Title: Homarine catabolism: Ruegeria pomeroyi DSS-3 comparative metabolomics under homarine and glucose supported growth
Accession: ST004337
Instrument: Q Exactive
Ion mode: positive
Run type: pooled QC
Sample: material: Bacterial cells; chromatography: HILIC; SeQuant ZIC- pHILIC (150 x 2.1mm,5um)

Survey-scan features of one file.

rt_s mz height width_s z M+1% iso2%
667 203.0527 2.7e5 29 1 8 -
668 290.1347 4.0e5 12 1 13 -
670 93.0743 4.0e6 11 1 3 -
670 90.0556 1.2e6 11 1 3 -
670 62.0608 7.4e5 65 - - -
676 60.0582 2.9e5 30 - - -
677 258.1102 2.9e5 11 - - -
678 191.0404 3.0e5 16 - - -
679 151.0478 3.9e5 13 1 7 -
679 210.0725 3.2e5 12 1 12 -
680 147.0764 6.4e7 12 1 6 1
680 130.0500 3.6e7 12 1 6 1
680 169.0584 3.8e6 11 1 6 -
680 101.0714 7.6e5 13 - - -
681 84.0450 7.3e6 12 1 6 -
681 171.0765 3.2e6 12 1 8 -
681 185.0324 4.9e5 11 - - -
681 102.0554 2.3e5 12 - - -
681 131.0473 1.8e5 11 - - -
682 315.1149 2.2e5 10 - - -
682 348.0704 2.2e5 15 - - -
683 353.0556 2.1e6 14 1 10 -
683 148.0737 4.4e5 13 - - -
683 125.0381 3.2e5 72 - - -
684 375.0376 1.9e5 17 - - -
685 664.1169 6.6e5 14 1 26 7
688 118.0655 3.9e5 96 - - -
689 122.0967 1.5e6 21 - - -
689 64.0166 2.7e5 61 - - -
694 125.0381 3.1e5 13 - - -
696 233.0384 2.0e5 8 1 16 -
697 190.0711 2.3e5 10 1 8 -
698 85.0483 2.9e5 4 - - -
698 250.0510 1.8e5 8 - - -
699 234.0772 3.1e5 10 - - -
699 62.0608 9.1e5 175 - - -
700 339.0772 2.0e5 20 - - -
701 233.1132 8.4e5 10 1 11 -
701 339.0650 5.3e5 23 - - -
701 317.0952 2.2e5 11 - - -
702 192.0244 5.3e5 23 - - -
702 118.0654 4.4e5 19 - - -
705 170.0424 7.8e5 19 - - -
705 226.0377 4.9e5 20 - - -
705 132.0542 2.5e5 12 - - -
706 147.5957 2.3e5 10 - - -
707 212.0952 4.2e6 16 - - -
707 317.0831 1.4e6 19 - - -
707 131.0341 4.6e5 11 - - -
707 85.0290 3.7e5 14 - - -
707 148.5274 1.9e5 13 - - -
708 84.0450 2.7e7 13 1 6 -
708 295.1136 9.1e5 15 1 14 -
708 106.0503 3.6e5 15 - - -
708 125.0711 3.1e5 13 - - -
708 333.0604 2.3e5 20 - - -
708 319.0802 2.2e5 16 - - -
708 480.1138 2.1e5 18 - - -
708 172.0604 1.9e5 11 - - -
708 359.1482 1.8e5 11 - - -
709 148.0604 2.1e8 13 1 6 1
709 130.0500 4.4e7 13 1 6 -
709 102.0554 8.9e6 13 1 4 -
709 171.0765 4.8e6 13 1 8 -
709 189.0870 5.0e5 11 - - -
709 131.0471 1.9e5 14 - - -
710 144.9822 1.3e6 302 - - -
710 149.0576 6.8e5 13 - - -
710 252.0830 6.8e5 20 - - -
710 464.1362 4.9e5 16 - - -
710 80.0502 3.7e5 17 - - -
710 211.0565 3.4e5 18 - - -
710 194.0847 3.0e5 18 - - -
710 318.0851 2.8e5 20 - - -
710 371.1869 2.3e5 12 - - -
711 122.0967 1.7e6 340 - - -
711 502.2172 9.9e5 9 - - -
711 90.0555 6.6e5 12 - - -
711 146.9804 5.6e5 299 - - -
711 60.0582 3.2e5 33 - - -
711 213.0986 3.1e5 17 - - -
713 372.1904 1.3e6 13 - - -
714 219.0976 1.2e6 12 1 11 -
714 393.1196 9.5e5 13 - - -
714 376.1424 7.1e5 15 - - -
714 377.1457 5.7e6 15 - - -
714 83.0610 3.3e6 212 - - -
717 86.0607 2.1e5 66 - - -
717 588.2338 1.9e5 8 - - -
718 76.0400 2.3e5 9 - - -
718 233.0384 1.8e5 12 1 17 -
720 97.9918 2.8e5 69 - - -
721 346.0095 4.4e5 12 1 12 -
721 125.0381 3.2e5 20 - - -
723 64.0166 2.4e5 107 - - -
726 188.0555 2.4e5 10 1 9 -
727 210.0374 2.3e5 11 1 9 -
728 134.0449 7.6e5 14 1 4 -
735 176.1031 2.0e5 13 1 10 -
738 276.1192 7.5e5 11 1 11 -
745 134.0813 1.9e5 11 - - -
746 227.0815 2.0e5 9 1 14 15
752 173.0307 2.9e5 11 - - -
758 277.1395 3.6e5 11 1 13 -
760 377.1458 8.9e5 13 - - -
760 118.0655 3.4e5 67 - - -
760 399.1445 2.0e5 15 1 20 -
763 372.1904 5.9e5 13 - - -
765 418.1597 1.9e5 14 1 17 15
789 118.0654 3.0e5 6 - - -
797 118.0655 3.0e5 12 - - -
806 122.0065 2.5e5 95 - - -
806 197.0085 2.0e5 80 - - -
807 128.9537 1.8e5 68 - - -
809 181.0308 2.3e5 85 - - -
810 124.0414 3.8e5 147 - - -
812 125.0381 4.0e5 130 - - -
820 369.0505 3.3e5 14 1 12 -
829 118.0654 3.7e5 52 - - -
840 97.9918 4.1e5 122 - - -
843 224.9791 1.7e5 9 1 12 18
848 613.1594 5.1e5 13 - - -
849 215.0809 2.0e5 7 - - -
849 277.1030 1.7e5 9 1 11 -
857 94.0456 3.3e5 348 - - -
857 137.9832 2.4e5 14 - - -
857 221.0077 2.0e5 17 1 13 16
858 133.0278 8.6e6 10 - - -
858 248.0217 3.9e6 9 - - -
858 363.0155 1.3e6 9 - - -
858 478.0097 1.1e6 9 1 5 17
858 593.0036 1.1e6 9 1 11 23
858 707.9977 5.9e5 9 1 11 31
858 202.9972 4.7e5 19 1 15 16
858 465.9260 4.5e5 11 1 17 30
858 135.0236 4.2e5 9 - - -
858 250.0176 3.8e5 9 - - -
858 317.9911 3.5e5 13 1 17 -
858 276.9645 3.1e5 13 1 16 21
858 580.9197 1.8e5 11 1 21 47
859 244.0238 1.2e6 19 - - -
859 230.9951 1.1e6 9 - - -
859 391.9584 4.3e5 11 1 18 29
859 260.0013 3.7e5 18 1 7 6
859 822.9917 2.9e5 9 1 25 30
860 246.0211 2.0e5 19 - - -
862 136.1122 1.8e5 340 1 14 -
870 215.0809 2.0e5 8 - - -
878 147.0997 3.0e5 52 - - -
878 224.9791 1.8e5 44 - - -
878 148.1059 3.9e6 62 - - -
878 165.1325 1.1e6 62 - - -
879 74.0971 1.8e6 391 1 5 -
887 149.1093 4.2e5 62 - - -
891 64.0165 1.8e5 47 - - -
896 118.0654 3.6e5 68 - - -
900 62.0608 6.2e5 236 1 3 -
927 101.0714 2.7e5 4 - - -
927 87.0923 1.9e5 4 - - -
938 118.0654 3.5e5 32 - - -
962 60.0582 2.8e5 68 - - -
970 118.0655 3.6e5 24 - - -
971 60.0582 3.0e5 13 - - -
978 94.0657 7.6e5 60 - - -
980 104.0710 3.8e5 232 - - -
985 60.0582 3.0e5 22 - - -
988 104.1074 4.2e5 72 1 6 -
992 94.0456 3.0e5 9 - - -
999 94.0456 2.7e5 9 - - -
1003 118.0654 3.7e5 26 - - -
1003 94.0456 2.7e5 5 - - -
1022 118.0654 4.5e5 28 - - -
1024 60.0582 3.1e5 32 - - -
1026 94.0456 3.2e5 100 - - -
1026 122.0065 2.3e5 173 - - -
1039 60.0582 2.8e5 7 - - -
1048 157.0739 2.4e5 196 1 9 -
1054 60.0582 2.9e5 17 - - -
1059 122.0065 2.4e5 60 - - -
1066 60.0582 2.8e5 8 - - -
1077 101.0714 1.9e5 24 - - -
1077 64.0166 1.9e5 127 - - -
1080 60.0582 3.1e5 24 - - -
1080 94.0657 2.8e5 58 - - -
1085 118.0654 4.2e5 76 - - -
1094 92.0375 2.1e5 8 - - -
1105 92.0374 2.5e5 64 - - -
1108 60.0582 2.9e5 9 - - -
1114 122.0065 2.1e5 32 - - -
1115 60.0582 2.8e5 13 - - -
1118 118.0654 4.0e5 17 - - -
1137 118.0654 4.0e5 7 - - -
1137 60.0582 2.7e5 16 - - -
1151 118.0654 3.8e5 4 - - -
1154 118.0654 4.0e5 7 - - -
1158 101.0714 1.8e5 75 - - -
1164 118.0654 3.9e5 4 - - -
1176 60.0582 3.0e5 43 - - -
1181 92.0374 1.9e5 23 - - -
1187 118.0654 4.1e5 24 - - -
